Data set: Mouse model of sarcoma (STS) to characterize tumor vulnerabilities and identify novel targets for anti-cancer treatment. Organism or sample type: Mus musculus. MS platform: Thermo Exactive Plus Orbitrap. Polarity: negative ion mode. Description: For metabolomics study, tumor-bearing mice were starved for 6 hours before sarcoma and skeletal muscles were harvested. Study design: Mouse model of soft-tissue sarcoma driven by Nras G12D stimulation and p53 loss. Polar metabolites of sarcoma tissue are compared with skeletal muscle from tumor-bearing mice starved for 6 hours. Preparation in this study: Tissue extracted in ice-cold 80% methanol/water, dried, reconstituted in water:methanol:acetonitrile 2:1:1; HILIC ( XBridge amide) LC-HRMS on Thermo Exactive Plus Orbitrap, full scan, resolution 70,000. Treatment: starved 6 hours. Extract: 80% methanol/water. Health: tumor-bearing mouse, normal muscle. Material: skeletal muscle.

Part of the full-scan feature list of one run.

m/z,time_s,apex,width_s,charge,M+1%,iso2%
145.051,171,1.1e6,9,-,-,-
73.029,171,5.9e5,7,-,-,-
500.278,171,4.6e5,7,1,24,-
578.347,171,3.8e5,14,-,-,-
89.015,172,4.0e5,11,-,-,-
90.028,174,8.9e6,8,-,-,-
436.284,174,2.0e6,7,1,23,3
558.334,174,1.7e6,7,1,29,29
101.024,174,6.0e5,28,-,-,-
582.378,176,1.5e6,9,1,31,7
530.301,177,1.3e6,7,1,24,32
88.996,177,4.7e5,9,-,-,-
111.020,178,1.4e6,8,-,-,-
277.060,178,9.7e5,10,1,10,32
612.391,178,9.1e5,11,1,30,8
103.040,179,4.1e6,23,-,-,-
554.347,179,3.4e6,7,1,29,7
145.051,179,1.6e6,22,1,7,-
241.083,179,8.3e5,10,1,13,-
89.024,180,3.5e8,13,1,4,1
584.358,180,3.8e6,7,1,29,6
331.115,180,4.3e5,8,1,16,-
480.310,182,2.2e6,8,1,24,4
478.294,182,4.9e5,8,1,27,-
386.213,183,4.4e7,14,1,29,4
71.014,183,6.9e5,7,-,-,-
89.024,184,3.5e8,11,1,4,1
452.278,186,8.7e5,8,1,28,-
89.015,186,6.0e5,23,-,-,-
89.034,186,5.3e5,9,-,-,-
218.103,194,7.3e6,33,-,-,-
201.038,194,2.1e6,27,1,9,-
119.035,194,6.8e5,19,-,-,-
227.067,194,3.6e5,15,-,-,-
89.024,195,3.4e8,11,-,-,-
160.062,195,4.7e5,11,-,-,-
89.022,198,2.5e6,19,-,-,-
118.023,198,8.9e5,5,-,-,-
71.014,198,7.0e5,7,-,-,-
89.022,199,2.4e6,8,-,-,-
93.046,199,1.3e6,11,-,-,-
89.034,199,5.9e5,9,-,-,-
228.993,200,8.7e5,29,1,7,-
89.052,200,4.7e5,6,-,-,-
85.030,200,4.1e5,22,-,-,-
117.019,201,2.9e7,13,1,4,1
103.040,201,5.2e6,25,-,-,-
73.029,201,3.1e6,8,-,-,-
99.009,201,1.4e6,33,1,6,-
71.014,201,6.5e5,7,-,-,-
173.009,202,1.5e6,17,1,7,-
129.019,202,1.3e6,18,1,6,-
281.052,202,1.1e6,17,1,11,1
263.041,202,5.1e5,18,1,10,-
89.016,202,4.5e5,6,-,-,-
142.999,204,2.6e6,23,1,5,-
226.996,204,2.5e6,31,-,-,-
111.009,204,7.2e5,21,1,7,-
187.042,206,7.1e5,19,1,10,-
128.035,207,8.4e6,11,-,-,-
93.046,209,1.1e6,5,-,-,-
73.029,215,3.0e6,7,1,4,1
128.035,216,2.0e7,15,1,5,1
175.025,216,1.6e7,15,1,7,1
137.036,216,4.7e6,16,1,7,1
133.052,216,3.2e6,19,-,-,-
93.046,216,2.7e6,15,1,5,-
219.107,216,7.1e5,35,1,8,-
146.046,216,6.2e5,29,1,6,6
182.032,216,4.7e5,9,1,8,-
171.139,216,4.4e5,10,-,-,-
152.996,216,4.2e5,11,-,-,-
119.035,216,4.1e5,16,1,5,-
160.062,216,3.9e5,9,1,6,-
117.019,217,3.2e7,20,1,4,1
174.017,217,1.2e6,19,1,9,2
115.004,217,9.0e5,24,1,5,5
73.029,219,3.6e6,14,1,3,-
103.040,219,8.7e5,10,-,-,-
111.009,220,4.0e5,19,-,-,-
129.039,222,6.8e5,11,-,-,-
105.019,224,6.5e5,23,-,-,-
171.139,224,4.7e5,6,-,-,-
135.030,229,2.5e6,9,-,-,-
99.009,230,6.6e5,8,-,-,-
73.030,231,1.7e6,6,-,-,-
89.024,233,9.2e6,16,1,3,-
129.019,233,5.0e5,16,-,-,-
105.019,233,4.3e5,16,-,-,-
135.031,234,5.4e6,7,1,5,-
171.139,234,5.4e5,27,-,-,-
94.981,234,4.5e5,76,-,-,-
134.047,234,3.8e5,5,1,6,-
761.586,237,6.2e5,28,-,-,-
73.030,241,9.7e5,7,-,-,-
89.024,247,5.8e6,11,-,-,-
243.062,247,3.3e6,18,1,10,1
151.026,247,7.6e5,4,-,-,-
111.020,247,5.2e5,18,1,5,-
112.052,254,6.6e6,21,1,4,-
